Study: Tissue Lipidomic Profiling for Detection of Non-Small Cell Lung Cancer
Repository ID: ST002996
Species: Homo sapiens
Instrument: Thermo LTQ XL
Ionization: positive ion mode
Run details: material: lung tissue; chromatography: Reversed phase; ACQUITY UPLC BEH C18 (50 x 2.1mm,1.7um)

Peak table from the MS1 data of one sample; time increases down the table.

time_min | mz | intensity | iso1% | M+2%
13.53 | 608.590 | 5.2e6 | 63 | -
13.56 | 878.688 | 5.0e7 | 67 | 17
13.56 | 776.643 | 1.9e7 | 32 | -
13.56 | 832.230 | 8.8e6 | 75 | 64
13.58 | 852.673 | 3.4e7 | 70 | -
13.58 | 634.605 | 1.3e7 | 48 | -
13.58 | 904.703 | 1.2e7 | 39 | -
13.58 | 616.595 | 5.4e6 | 59 | -
13.62 | 834.627 | 9.9e6 | 52 | -
13.64 | 854.688 | 4.4e7 | 53 | 16
13.64 | 831.684 | 3.1e7 | 48 | -
13.64 | 758.596 | 1.6e7 | 53 | -
13.64 | 811.660 | 8.1e6 | 57 | -
13.64 | 640.580 | 7.8e6 | - | -
13.67 | 788.608 | 2.1e7 | 59 | -
13.67 | 1136.789 | 1.4e7 | 88 | 38
13.67 | 784.612 | 8.8e6 | 59 | -
13.67 | 808.611 | 8.5e6 | 56 | -
13.69 | 828.672 | 1.9e7 | 55 | -
13.69 | 798.672 | 1.6e7 | 53 | -
13.69 | 632.626 | 9.2e6 | - | -
13.69 | 844.668 | 7.9e6 | 73 | -
13.71 | 810.626 | 6.7e6 | - | -
13.73 | 841.704 | 8.7e7 | 63 | 17
13.73 | 870.683 | 6.9e6 | - | -
13.75 | 648.619 | 1.6e8 | 46 | -
13.75 | 630.609 | 9.0e7 | 46 | -
13.80 | 815.688 | 1.5e9 | 53 | 16
13.82 | 184.071 | 3.6e7 | - | -
13.82 | 974.736 | 6.6e6 | 58 | -
13.84 | 622.604 | 7.3e7 | 42 | 10
13.84 | 604.594 | 4.0e7 | 44 | 12
13.84 | 828.678 | 7.1e6 | - | -
13.90 | 837.671 | 7.7e6 | 71 | -
13.92 | 802.621 | 1.8e7 | 32 | -
13.94 | 812.687 | 4.5e7 | - | -
13.94 | 794.675 | 1.1e7 | - | -
13.96 | 651.639 | 8.8e6 | - | -
13.97 | 818.702 | 5.5e7 | 24 | -
13.97 | 875.646 | 1.7e7 | 26 | -
14.01 | 624.622 | 1.1e7 | 39 | -
14.01 | 369.347 | 5.7e6 | - | -
14.01 | 908.247 | 5.1e6 | - | -
14.03 | 662.638 | 5.6e6 | - | -
14.05 | 829.706 | 9.4e7 | 54 | 11
14.07 | 618.611 | 3.2e7 | 46 | -
14.07 | 874.642 | 2.7e7 | - | -
14.07 | 856.705 | 1.8e7 | 58 | -
14.07 | 804.674 | 1.4e7 | 53 | -
14.07 | 906.720 | 6.8e6 | 67 | -
14.09 | 636.622 | 6.2e7 | 47 | 15
14.09 | 880.705 | 2.4e7 | 62 | -
14.14 | 786.628 | 7.3e6 | - | -
14.16 | 367.332 | 6.1e6 | - | -
14.18 | 812.646 | 1.0e7 | - | -
14.18 | 608.628 | 6.3e6 | - | -
14.20 | 634.642 | 1.3e7 | 62 | -
14.26 | 676.653 | 1.2e7 | - | -
14.28 | 843.722 | 9.8e7 | 42 | 13
14.28 | 872.701 | 9.1e6 | 53 | -
14.31 | 650.637 | 4.0e8 | 45 | 12
14.31 | 632.627 | 2.3e8 | 44 | 11
14.31 | 672.619 | 1.3e7 | - | -
14.31 | 264.265 | 6.4e6 | - | -
14.35 | 1028.778 | 5.9e6 | - | -
14.37 | 830.655 | 1.7e7 | 48 | -
14.39 | 673.623 | 6.4e6 | - | -
14.43 | 791.554 | 6.5e6 | - | -
14.48 | 653.658 | 2.1e7 | 15 | -
14.52 | 832.708 | 9.4e6 | 49 | -
14.54 | 664.655 | 1.4e7 | 64 | -
14.54 | 646.644 | 1.1e7 | 57 | -
14.54 | 858.724 | 8.0e6 | 53 | -
14.57 | 892.732 | 8.8e6 | 82 | -
14.59 | 1056.812 | 5.3e6 | 93 | -
14.61 | 577.515 | 9.8e6 | - | -
14.63 | 636.661 | 1.5e7 | 40 | -
14.63 | 1030.797 | 6.6e6 | 64 | -
14.65 | 121.121 | 4.0e7 | - | -
14.65 | 339.287 | 6.2e6 | - | -
14.69 | 765.674 | 6.0e6 | - | -
14.71 | 790.686 | 9.1e6 | 44 | -
14.73 | 678.671 | 2.0e7 | 37 | -
14.73 | 660.661 | 9.1e6 | 52 | -
14.77 | 735.623 | 7.2e6 | 55 | -
14.77 | 969.766 | 6.5e6 | - | -
14.77 | 968.763 | 6.4e6 | - | -
14.80 | 842.716 | 6.1e6 | - | -
14.84 | 880.710 | 1.3e8 | 65 | 25
14.84 | 863.684 | 4.6e7 | 73 | 20
14.84 | 197.079 | 1.7e7 | - | -
14.84 | 885.666 | 7.1e6 | - | -
14.86 | 894.747 | 6.3e7 | 69 | -
14.86 | 869.736 | 9.4e6 | - | -
14.88 | 944.763 | 1.4e7 | 67 | -
14.94 | 868.732 | 1.0e7 | - | -
14.94 | 623.499 | 7.6e6 | - | -
14.94 | 605.546 | 6.7e6 | - | -
14.96 | 573.483 | 7.0e6 | - | -
14.96 | 918.747 | 6.3e6 | - | -
15.00 | 599.499 | 9.6e7 | 45 | -
15.02 | 766.686 | 5.2e6 | - | -
15.04 | 970.778 | 5.6e6 | 66 | -
15.06 | 792.702 | 8.4e6 | 64 | -
15.08 | 844.732 | 3.1e7 | 69 | -
15.10 | 818.716 | 1.2e7 | - | -
15.14 | 896.762 | 1.7e8 | 67 | -
15.14 | 973.796 | 6.3e6 | - | -
15.16 | 870.747 | 8.3e7 | 59 | -
15.18 | 920.762 | 3.6e7 | 82 | -
15.18 | 946.777 | 1.8e7 | 76 | -
15.18 | 972.793 | 5.5e6 | - | -
15.24 | 601.514 | 2.0e7 | - | -
15.30 | 922.777 | 5.6e7 | 70 | -
15.36 | 794.716 | 7.2e6 | 59 | -
15.38 | 846.745 | 9.3e7 | 67 | 21
15.38 | 820.730 | 2.8e7 | 52 | 21
15.42 | 872.761 | 4.0e8 | 58 | 20
15.42 | 898.776 | 2.0e8 | 65 | -
15.42 | 877.716 | 9.2e6 | 76 | -
15.48 | 602.517 | 8.2e6 | - | -
15.50 | 948.791 | 1.7e7 | 69 | -
15.50 | 1076.926 | 1.4e7 | 79 | 31
15.56 | 121.121 | 5.3e7 | - | -
15.56 | 950.806 | 1.7e7 | 57 | -
15.56 | 860.762 | 9.7e6 | 60 | -
15.56 | 886.777 | 9.0e6 | 72 | -
15.58 | 924.792 | 5.0e7 | 70 | -
15.60 | 903.733 | 7.4e6 | 75 | -
15.62 | 369.348 | 2.6e7 | 33 | -
15.66 | 822.745 | 3.0e7 | 73 | -
15.68 | 879.731 | 1.4e7 | 69 | -
15.68 | 575.497 | 8.4e6 | - | -
15.68 | 853.716 | 5.8e6 | 61 | -
15.70 | 874.775 | 4.9e8 | 61 | 20
15.70 | 848.760 | 1.6e8 | 56 | 17
15.70 | 905.746 | 8.5e6 | 55 | -
15.70 | 1051.901 | 5.7e6 | - | -
15.72 | 900.791 | 1.8e8 | 62 | -
15.72 | 100.086 | 1.0e7 | - | -
15.74 | 100.087 | 6.6e6 | - | -
15.82 | 952.823 | 1.1e7 | 79 | 34
15.82 | 888.793 | 1.0e7 | 59 | 29
15.84 | 862.777 | 8.9e6 | - | -
15.84 | 863.781 | 8.4e6 | - | -
15.86 | 103.111 | 1.6e7 | - | -
15.86 | 1076.927 | 8.7e6 | - | -
15.88 | 926.807 | 3.7e7 | 69 | -
15.96 | 603.529 | 7.0e6 | - | -
15.98 | 876.792 | 3.0e8 | 62 | 18
15.98 | 850.777 | 1.4e8 | 62 | 16
15.98 | 902.807 | 1.3e8 | 70 | 22
15.98 | 881.747 | 1.4e7 | 54 | -
15.98 | 577.513 | 1.4e7 | 36 | -
15.98 | 907.763 | 6.6e6 | - | -
15.98 | 100.311 | 6.1e6 | - | -
15.98 | 855.732 | 5.6e6 | - | -
16.00 | 824.761 | 2.9e7 | 52 | -
16.02 | 928.821 | 1.5e7 | 65 | -
16.04 | 1060.932 | 2.3e7 | 91 | 38
16.08 | 954.839 | 6.0e6 | 60 | -
16.10 | 890.809 | 8.3e6 | 53 | -
16.12 | 864.794 | 7.2e6 | 51 | -
16.22 | 930.840 | 1.4e7 | 58 | 21
16.24 | 904.825 | 6.6e7 | 58 | 19
16.26 | 878.810 | 6.4e7 | 60 | 26
16.26 | 852.794 | 2.1e7 | 62 | 22
16.40 | 121.122 | 6.5e7 | - | -
16.52 | 906.843 | 1.3e7 | 61 | -
16.56 | 121.122 | 6.2e7 | - | -
16.74 | 102.091 | 9.2e6 | - | -
17.27 | 103.112 | 2.3e7 | - | -
17.43 | 121.122 | 7.5e7 | - | -
17.65 | 121.122 | 8.5e7 | - | -
